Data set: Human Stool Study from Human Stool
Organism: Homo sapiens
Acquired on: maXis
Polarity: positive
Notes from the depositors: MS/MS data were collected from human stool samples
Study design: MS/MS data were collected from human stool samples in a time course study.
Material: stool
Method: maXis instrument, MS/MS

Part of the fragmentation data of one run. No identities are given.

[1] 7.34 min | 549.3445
120.0801=3,124.0764=3,126.0933=3,134.0965=17,135.0970=4,168.1015=3,180.1014=100,181.1039=8,257.1642=42,258.1707=7,259.1706=3,285.1378=3,299.1722=7,300.1812=5,301.1785=3,302.1996=4,305.1785=4,423.2520=3,424.2679=4,547.2925=4,547.3426=5,549.3409=3

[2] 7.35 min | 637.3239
120.0787=52,126.0900=24,129.1035=34,136.0741=29,138.0493=24,166.0865=24,180.1026=88,181.1075=30,194.1182=25,202.0836=27,283.1409=27,303.1642=27,315.1605=34,327.1701=34,331.1709=30,345.1424=100,346.1472=52,368.1695=27,464.2139=29,510.1403=39,617.3181=29,635.3352=30

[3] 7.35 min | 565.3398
122.0968=26,126.0875=10,134.1003=10,136.1131=23,148.0706=13,149.0838=13,150.0918=21,155.0883=13,180.1012=100,181.1023=18,186.0992=12,242.1568=10,247.1717=13,256.1367=10,261.1586=14,273.1604=40,275.1717=27,291.1685=44,292.1728=22,422.2316=11,440.2562=17,563.3638=31

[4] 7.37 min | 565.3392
122.0961=12,148.0754=13,149.0828=13,150.0896=23,168.1002=11,180.1014=100,245.1603=11,247.1786=15,261.1584=19,273.1577=26,274.1624=12,275.1711=18,276.1711=10,291.1693=44,292.1736=17,293.1850=10,305.1780=10,422.2352=9,440.2563=20,563.3500=10,563.3582=11,565.3475=10

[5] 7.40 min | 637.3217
110.0686=8,124.0787=6,129.1008=7,168.0999=6,180.1032=25,293.1869=6,298.1318=6,299.1372=6,299.1645=7,303.1693=6,315.1641=7,345.1447=100,346.1474=12,355.1676=7,372.1498=8,470.2702=8,510.1430=11,511.1368=9,512.2344=8,524.2864=7,557.2855=7,595.3375=6

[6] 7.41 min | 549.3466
132.0805=10,133.0881=8,134.0979=8,138.0888=7,147.0802=9,168.1027=12,180.1026=100,181.1046=17,249.1512=8,255.1500=26,257.1660=12,293.1900=10,299.1323=13,300.1855=17,301.1907=8,418.1489=7,424.2640=10,426.2593=14,495.2301=8,547.3226=17,547.3554=11,549.3494=10

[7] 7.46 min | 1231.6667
180.1014=6,204.0863=3,305.1839=4,331.1328=4,349.1421=8,350.1454=4,367.1542=11,385.1418=5,456.2180=18,457.2170=6,510.2290=53,511.2326=18,512.2317=4,633.2938=6,635.3138=100,636.3166=36,637.3187=11,927.4944=4,1231.6688=55

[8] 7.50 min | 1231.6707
180.1033=8,305.1856=5,331.1324=7,349.1431=6,367.1527=10,385.1445=4,456.2188=11,457.2199=4,510.2292=41,511.2306=13,633.2951=5,635.3162=100,635.3983=3,636.3171=42,637.3154=8,927.4987=3,1231.6699=49

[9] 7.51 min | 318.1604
109.1022=15,113.0625=14,120.0810=21,138.0892=28,139.0943=25,144.0943=14,149.1305=15,152.0371=17,153.0801=14,159.1247=15,161.1304=19,165.0886=17,180.1020=94,181.1035=37,196.0897=14,204.0347=19,206.0484=100,207.0466=26,222.0431=16,224.0586=78,230.0750=16,242.0686=26

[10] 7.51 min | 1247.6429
180.1023=6,365.1188=3,472.1891=3,526.1985=4,595.3511=4,649.2888=8,650.2872=12,651.2881=100,651.3951=3,652.2890=46,653.2864=16,654.2935=3,655.2862=4

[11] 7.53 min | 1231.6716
129.1036=7,136.0719=4,138.0526=7,204.0863=12,305.1832=6,315.1622=5,331.1298=10,349.1456=15,367.1533=12,456.2175=31,457.2191=5,474.1877=5,510.2274=60,511.2298=22,620.3523=4,633.2979=7,634.2485=6,635.3134=100,636.3150=42,637.3252=12,939.4981=4,1231.6703=59

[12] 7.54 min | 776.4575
104.0552=8,120.0791=6,129.1029=8,157.0924=6,168.0961=6,180.1012=100,181.1033=8,185.0485=7,187.1462=7,230.1553=6,242.1162=6,293.1789=8,298.1300=6,303.1738=9,305.1855=24,359.1960=29,414.2457=6,471.2856=10,484.2793=85,484.3521=6,485.2818=34,486.2810=7

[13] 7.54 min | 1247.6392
110.0725=7,120.0832=11,129.0980=7,136.0780=8,138.0538=16,180.1027=22,183.1114=8,186.0757=8,204.0930=7,284.1317=8,307.1902=8,399.1824=7,527.2046=12,593.3238=8,595.3431=14,596.3486=8,649.2849=11,650.2849=12,651.2830=100,652.2878=36,653.2890=18,655.2692=8

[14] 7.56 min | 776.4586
120.0818=13,126.0877=12,129.1010=13,136.0771=8,159.0898=7,173.1278=8,180.1019=100,181.1045=7,195.1232=8,301.1421=9,303.1730=11,305.1856=23,306.1866=9,359.1976=20,360.2068=10,375.0861=7,395.1999=7,433.2081=10,468.2535=9,484.2812=91,485.2848=22,486.2988=11

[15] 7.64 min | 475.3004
91.0510=16,95.0844=21,119.0854=19,135.1179=16,149.0959=17,150.0888=19,151.0764=15,151.1162=20,161.0987=15,161.1358=28,163.1463=18,168.0992=25,180.0983=17,191.1035=17,246.1602=16,251.1754=17,259.2057=15,273.1921=16,283.2043=21,460.2231=15,473.3154=27,475.3018=100

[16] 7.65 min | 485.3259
107.0846=45,121.1017=42,133.0990=100,134.1063=51,144.0200=41,145.0996=43,149.0956=52,149.1335=68,159.1128=68,161.1279=48,173.1301=41,176.1519=48,177.1650=69,180.1000=76,189.1616=40,219.1393=65,233.1553=50,245.1484=49,258.1112=44,395.2741=44,405.3128=48,430.2950=47

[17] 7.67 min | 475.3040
101.0600=15,107.0490=20,130.1310=16,133.0978=25,135.1152=18,141.0645=40,151.0732=20,165.0955=37,192.1127=18,199.1508=19,201.1676=18,209.1570=20,213.1227=23,232.1507=18,253.1951=22,255.1352=19,271.1886=16,299.1367=21,391.1785=18,473.2963=17,473.3434=16,475.3079=100

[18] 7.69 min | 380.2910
105.0695=12,109.0749=32,126.1028=33,153.0665=27,168.0951=18,170.0923=26,173.1282=13,180.0186=12,184.0656=11,192.1787=13,208.1033=12,223.1536=12,225.1684=13,234.1295=13,243.1383=11,279.1447=11,334.2872=17,336.3017=20,338.2929=14,348.1620=11,349.2199=12,380.2882=100

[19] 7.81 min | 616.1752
148.0735=15,180.1014=38,202.0842=89,255.1116=11,266.1062=9,284.1221=8,298.1281=10,300.1472=9,303.1765=15,311.1000=8,313.1551=33,314.1579=11,315.1684=99,316.1793=14,325.1611=10,327.1677=37,501.2550=9,557.1618=47,558.1669=16,559.1703=8,614.1765=8,616.1754=100

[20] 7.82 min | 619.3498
148.0728=19,166.0887=5,180.1019=10,192.1027=6,202.0835=61,203.0844=7,204.1767=5,293.1862=5,301.1245=7,313.1541=10,315.1681=100,316.1705=31,317.1751=10,325.1429=6,327.1696=25,328.1702=11,540.0010=9,557.1648=14,558.1674=13,616.1825=32,617.1846=26,619.3427=25

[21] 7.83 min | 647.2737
121.1054=22,168.1011=25,180.1019=53,190.0841=18,255.1183=27,283.1063=17,285.1307=19,299.1404=100,300.1441=42,309.2458=22,313.1539=26,331.1302=17,347.1989=21,376.2232=20,417.1984=21,441.1657=17,443.1823=18,492.2430=27,524.1600=27,617.3333=29,618.3469=19,647.2793=28

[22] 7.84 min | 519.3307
161.1319=17,163.0780=15,175.1097=17,180.1018=27,195.0306=14,196.1064=18,199.1117=18,218.2638=15,246.2449=17,261.1476=16,262.2510=33,280.2640=15,315.1712=16,347.1080=15,449.2708=17,499.3391=24,501.3156=14,502.3279=15,517.2964=47,517.3404=17,517.3632=37,519.3307=100

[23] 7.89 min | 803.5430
120.0808=10,136.0782=7,142.1228=5,168.1056=6,173.0131=5,180.1047=6,204.0883=7,215.1346=8,291.1913=5,297.1163=7,303.1720=5,331.0246=20,373.1696=5,391.2708=6,409.1767=7,413.2663=100,414.2735=25,450.2756=7,454.2899=7,468.2640=6,508.2063=11,511.2758=19

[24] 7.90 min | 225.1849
58.9999=11,94.0427=10,95.0509=9,106.0355=14,109.0694=12,109.1008=12,111.0463=10,116.0558=9,116.9483=12,120.0947=9,124.0756=10,126.0662=10,128.9389=10,147.1163=11,160.9854=12,174.1048=10,177.7829=9,180.1308=12,181.0792=10,196.0338=10,206.0897=9,225.1850=100

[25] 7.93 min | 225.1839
91.0615=12,93.0717=16,94.9817=13,95.0805=11,111.0864=12,119.0469=18,121.0615=13,123.0841=10,126.0538=19,126.9512=9,127.0677=13,138.0528=11,138.9628=10,139.0733=11,142.0777=9,147.0053=9,167.1414=9,191.0341=11,207.0522=11,210.0030=9,223.0586=9,225.1846=100

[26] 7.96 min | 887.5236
120.0813=9,180.1012=76,181.1060=25,289.1539=10,293.1872=11,303.1688=85,304.1725=20,305.1842=65,306.1885=16,345.1844=9,429.2567=10,430.2702=53,431.2678=28,468.2481=13,470.2650=90,471.2703=19,583.3427=11,593.3240=15,594.3358=14,595.3475=100,596.3524=38,597.3553=10

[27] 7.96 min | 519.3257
122.0936=26,173.1343=29,180.1069=25,188.1410=18,203.1448=27,224.0490=19,228.0876=19,263.2521=22,269.1287=26,275.1272=18,284.1448=22,309.1032=20,331.2515=20,429.1821=18,430.2287=18,431.2524=25,470.2698=28,479.2452=20,501.3062=22,517.3599=79,517.4304=22,519.3318=100

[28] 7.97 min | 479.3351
109.0989=21,131.0858=19,133.1014=20,135.1163=21,139.0443=25,147.1192=23,149.0955=54,150.1026=21,165.0892=100,166.0828=19,166.1013=17,168.1036=17,180.1090=19,205.1237=20,211.1348=18,215.1468=18,231.1319=17,290.2130=17,301.1595=18,349.2410=23,399.2940=20,417.3060=22

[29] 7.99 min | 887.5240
120.0795=16,137.0815=9,166.0843=9,180.1014=81,181.1048=10,289.1503=10,291.1686=13,293.1897=12,303.1686=29,304.1708=10,305.1848=58,430.2689=100,431.2719=25,458.2747=8,469.2535=10,470.2643=66,471.2695=18,593.3315=16,594.3378=12,595.3488=86,596.3493=23,597.3538=10

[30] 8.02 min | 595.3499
126.0912=9,147.1136=4,168.1026=9,180.1013=100,181.1012=17,301.1481=6,302.1585=4,303.1739=19,305.1846=9,307.2241=29,308.2295=29,309.2323=5,310.2345=6,311.1396=5,344.1722=4,345.1788=13,346.1806=4,385.1783=4,470.2649=28,471.2642=14,472.2492=5,595.3513=22

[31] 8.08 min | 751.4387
120.0792=4,129.1005=4,138.0643=3,159.0939=4,163.1081=4,180.1010=5,181.1243=4,213.1622=4,240.1255=6,286.1265=4,287.1336=4,337.2346=6,338.1887=4,338.2328=4,437.1914=100,438.1941=27,439.1976=10,468.2819=4,531.1848=4,539.3196=9,540.3331=6,570.2219=4

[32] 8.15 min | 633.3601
91.0566=5,105.0673=5,117.0687=8,130.0878=17,131.0861=9,133.1038=9,144.1009=7,145.0999=9,149.1363=5,159.1154=9,164.0388=8,167.1183=5,171.1179=7,173.1314=16,180.1031=8,183.0626=6,185.1000=6,274.1133=8,411.2515=9,411.3298=6,504.3220=6,633.3594=100

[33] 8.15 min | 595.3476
126.0913=9,127.0991=9,166.0897=8,180.1017=100,181.1055=14,187.1455=10,285.1726=8,293.1834=9,301.1584=15,303.1678=8,309.1897=10,311.1404=13,316.1397=8,344.2307=8,345.1822=31,387.2035=9,470.2648=39,471.2768=15,518.7795=8,592.3613=9,593.3376=12,595.3557=22

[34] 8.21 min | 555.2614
121.1046=12,133.1018=11,149.1339=13,161.1293=12,165.0927=13,169.1133=9,180.0997=11,181.0993=13,261.1298=10,277.2122=9,283.1211=9,293.1826=9,357.1769=14,358.1801=9,369.1890=9,410.1738=11,451.3154=10,453.2177=9,511.2393=13,539.2473=10,552.3053=10,555.2572=100

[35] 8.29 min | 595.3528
168.1051=32,180.1012=100,181.1034=31,192.0964=16,267.1841=22,282.2857=19,285.1148=16,297.1207=28,299.1359=32,303.1745=28,345.1781=34,346.1807=23,353.2067=22,452.2091=21,466.2429=17,468.2554=19,470.2703=72,471.2687=43,473.2419=16,474.2033=17,584.2398=18,595.3559=79

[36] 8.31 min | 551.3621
120.0788=4,122.0954=3,124.0765=9,134.0958=5,136.1129=63,137.1158=5,138.1139=4,163.1519=4,173.1276=4,180.1024=100,181.1056=14,259.1816=49,260.1846=10,300.1862=4,301.1916=8,302.1976=4,305.1903=7,306.1945=5,417.2501=4,426.2776=18,427.2809=4,548.3724=4

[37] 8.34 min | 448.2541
93.0682=24,105.0702=30,131.0190=28,131.0862=27,132.0118=100,139.0560=24,145.1040=36,150.0869=24,151.0760=24,157.1028=27,160.0451=23,165.0925=31,166.0849=23,168.1019=24,173.1290=26,180.1042=35,192.0316=25,223.1655=25,241.1901=31,388.2393=43,402.2506=54,448.2556=29

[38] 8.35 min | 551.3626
108.0822=11,126.0915=16,134.0969=23,136.1122=61,137.1128=14,156.1053=19,164.1565=12,180.1021=100,181.1062=19,204.9789=11,243.1300=11,259.1799=45,259.2190=12,260.1802=13,282.2844=16,300.1896=16,305.1804=15,357.2806=11,382.2783=11,426.2755=13,548.3675=12,549.3548=24

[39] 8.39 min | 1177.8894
339.2693=7,357.2809=100,358.2834=27,359.2863=3,375.2907=17,376.2939=5,785.5958=9,786.6014=5

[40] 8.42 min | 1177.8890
120.0806=6,132.0726=6,136.0780=5,138.0547=10,149.1341=8,186.0728=6,204.0871=5,235.1104=5,247.1718=5,299.1450=5,339.2701=12,356.3553=5,357.2796=100,358.2804=16,375.2927=21,376.2897=9,393.3065=7,413.3545=5,483.2280=6,584.2546=5,785.6002=17,786.6064=7

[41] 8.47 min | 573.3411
115.0303=5,136.1098=5,146.0592=15,148.0708=17,191.1829=7,202.0838=100,203.0837=19,281.1642=20,283.0578=6,283.1773=10,314.1443=5,315.1689=86,315.2368=6,316.1724=16,323.1743=9,327.1695=36,328.1686=7,374.1135=6,448.2647=7,457.2891=7,537.3951=7,573.3447=33

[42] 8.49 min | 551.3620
124.0767=3,126.0937=5,136.1126=26,137.1160=4,180.1024=100,181.1051=13,259.1815=22,260.1874=3,305.1873=5,426.2760=5,427.2804=4

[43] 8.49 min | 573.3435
146.0578=11,148.0727=30,156.0753=6,163.1796=6,170.0831=6,202.0842=83,203.0921=6,269.1339=6,269.1635=8,281.1635=26,283.1791=11,284.1738=7,295.1441=5,315.1673=100,316.1727=25,323.1719=11,327.1674=52,328.1721=14,448.1264=6,448.2575=8,565.3070=8,573.3380=31

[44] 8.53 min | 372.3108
91.0522=32,105.0727=36,107.0850=63,109.1053=28,119.0833=42,121.0998=59,123.1168=35,127.0804=32,133.1007=36,135.1177=45,145.1002=30,147.1153=46,155.0852=32,161.1357=30,163.1434=31,189.1606=43,201.1619=42,211.1461=31,211.2033=32,355.2695=32,357.2788=41,372.3105=100

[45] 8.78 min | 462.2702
91.0573=26,105.0722=32,130.0852=26,131.0855=37,132.0119=100,134.0203=26,135.0792=23,141.0668=23,149.0991=39,151.0782=26,157.0998=47,158.0340=22,159.1148=25,160.0503=33,165.0920=35,171.1185=27,206.0513=24,342.2289=31,416.2654=56,459.3516=48,460.3574=26,462.2702=55

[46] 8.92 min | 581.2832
126.0860=4,135.0805=5,166.1018=4,168.1000=3,170.0903=4,258.1049=3,309.7073=4,315.1638=4,327.2365=3,373.3124=4,381.3242=5,438.1851=3,467.1597=5,478.2551=4,482.3417=4,512.8603=3,522.2633=4,523.2744=5,537.2484=6,538.2469=6,541.0156=3,581.2815=100

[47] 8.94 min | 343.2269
102.0544=7,107.0868=7,131.0861=11,135.1175=10,148.0760=8,149.0947=7,149.1277=11,157.0837=8,163.0664=7,175.1523=7,178.9469=7,196.0742=9,203.0916=7,227.1131=7,232.1555=7,247.0788=7,250.1547=7,253.1345=10,299.2709=7,300.3068=8,308.2899=15,343.2263=100

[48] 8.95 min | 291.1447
121.1062=11,183.0875=13,200.0943=12,201.0768=16,207.0874=12,209.1057=22,215.1065=20,216.1173=16,222.1173=29,222.1588=17,223.0943=14,223.1286=17,226.0969=24,229.2000=15,232.1259=13,235.1301=20,240.1253=19,243.1198=12,250.1337=18,252.1284=25,261.1341=100,261.1765=12

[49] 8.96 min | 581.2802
109.0644=9,110.0756=8,138.0866=9,149.1384=8,165.0872=13,169.8571=8,175.1511=8,239.1306=9,313.1501=12,314.7899=8,336.1930=8,337.3238=8,373.3164=8,403.2793=9,474.7260=8,478.2461=8,511.2339=11,537.2491=9,537.7703=8,538.2692=9,579.3221=9,581.2810=100

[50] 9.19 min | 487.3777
62.9657=13,156.1111=12,162.0248=14,164.1546=12,165.1749=12,166.0574=12,181.0965=15,191.1044=12,197.7981=12,203.1783=16,217.1256=14,239.2014=13,267.2248=13,268.3177=13,285.2308=12,298.2814=12,299.2493=19,347.2149=14,360.1393=12,473.2460=12,485.4283=13,487.3788=100

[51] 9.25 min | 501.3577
98.0345=11,122.1101=11,125.8393=16,130.0731=11,140.0627=11,155.0111=14,169.0549=11,179.0719=14,197.0886=11,219.1000=11,224.0947=11,276.1725=11,281.1131=11,313.2812=18,337.2810=15,342.2042=12,376.2795=11,461.3394=12,469.3676=11,498.3146=13,499.3739=31,501.3554=100

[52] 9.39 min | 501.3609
135.1145=3,146.1770=3,173.1399=4,195.0056=4,201.0603=3,204.0761=3,204.1216=3,207.0972=3,241.0932=3,246.0887=3,266.2783=4,300.1903=3,337.2641=4,344.2598=4,344.6730=3,355.1873=3,358.2733=3,359.1667=3,483.3300=3,499.3474=7,499.3760=7,501.3592=100

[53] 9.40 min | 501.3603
119.0069=4,139.1142=3,164.1508=4,171.1188=4,177.1705=3,193.1132=3,203.1741=3,245.0768=3,247.0399=3,264.0278=4,264.2757=6,313.2812=4,322.0691=3,330.0480=3,336.1172=3,449.4927=3,471.3807=3,483.3360=4,499.3167=4,499.3637=5,499.4483=4,501.3600=100

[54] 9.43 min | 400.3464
100.0783=10,105.0721=9,118.0919=13,133.1048=7,135.1141=11,137.0609=9,137.1310=13,144.1048=15,145.1065=13,157.1068=10,162.1119=9,191.1761=10,199.1527=10,239.1873=9,239.2402=15,240.2384=10,293.1974=11,296.3033=11,341.2706=47,349.2120=7,398.3198=7,400.3476=100

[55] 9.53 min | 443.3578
109.0975=21,111.0811=17,123.1198=31,133.1063=22,145.0970=17,147.1159=31,149.0988=32,149.1329=17,159.1206=19,163.1494=40,165.0926=100,166.0902=16,168.1019=17,171.1245=20,189.1306=27,189.1731=17,193.1275=23,364.6833=24,407.3534=20,425.3353=20,425.3647=21,443.3565=70

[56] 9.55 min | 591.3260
180.1036=36,181.1059=5,271.1449=4,293.2105=9,299.1426=100,300.1467=19,301.1554=8,305.1894=3

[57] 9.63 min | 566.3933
109.1009=5,151.0736=5,163.1522=6,165.0918=100,166.0979=14,177.0906=6,189.0907=6,191.1055=7,205.1247=11,281.1809=6,293.2137=18,294.2171=11,295.1995=5,331.2305=5,340.2721=6,345.2814=6,371.2962=5,427.3612=13,428.3687=5,429.2742=5,443.7888=5,466.3715=5

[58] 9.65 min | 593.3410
168.1071=5,180.1033=72,181.1058=11,185.1293=4,225.1503=5,293.2139=39,294.2160=12,295.2275=6,299.1435=68,300.1451=13,301.1580=100,301.2134=7,302.1603=21,303.1696=5,306.1823=6,317.2168=5,321.2427=22,322.2382=5,322.2687=5,325.2165=9,470.2695=4,591.3989=8

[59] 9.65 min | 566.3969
109.1022=9,136.0787=6,137.0999=8,147.1191=6,165.0920=100,166.0981=10,174.1330=6,175.0760=7,180.1382=6,191.1124=7,217.1212=10,233.1560=9,253.1324=7,253.2167=6,293.2118=55,294.2120=18,321.2387=7,426.3470=7,427.3656=16,428.3547=8,465.1234=6,539.2681=7

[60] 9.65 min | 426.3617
95.0901=15,121.0994=16,135.1146=21,139.1122=18,144.1066=17,149.1328=17,151.1168=13,163.0798=20,165.0920=20,165.1603=15,166.0558=19,256.1808=15,265.2556=15,283.1960=24,322.3148=17,322.3695=14,330.2438=12,337.2129=15,363.6758=14,367.2880=15,368.2869=14,426.3617=100

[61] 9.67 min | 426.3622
107.0847=13,111.0795=15,129.1121=10,137.1367=10,144.1053=20,147.1123=16,166.0479=10,169.0358=10,177.1612=20,191.1096=12,227.1261=11,239.1348=10,247.2445=10,265.2502=15,319.2050=16,337.2077=12,338.2004=11,345.2904=10,355.2313=14,356.2170=11,367.2904=26,426.3646=100

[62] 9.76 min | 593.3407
109.1024=5,180.1037=55,181.1068=12,242.1354=6,293.2129=24,294.2130=6,299.1409=29,300.1390=11,301.1581=100,302.1609=39,303.1766=9,305.1867=6,309.2441=21,321.2420=13,322.2553=8,343.2235=6,345.1847=6,470.2670=13,471.2737=7,551.2793=9,591.3922=9,591.4200=9

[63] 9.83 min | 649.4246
242.1230=7,317.2144=17,321.2470=10,333.1695=7,334.1635=16,335.1693=25,337.1991=8,340.1675=7,343.2256=8,346.0929=7,349.2418=12,350.2357=7,353.1816=12,354.1926=8,355.2108=10,355.2488=13,366.2890=7,378.3115=7,591.4151=11,646.4180=7,646.4782=13,649.4229=100
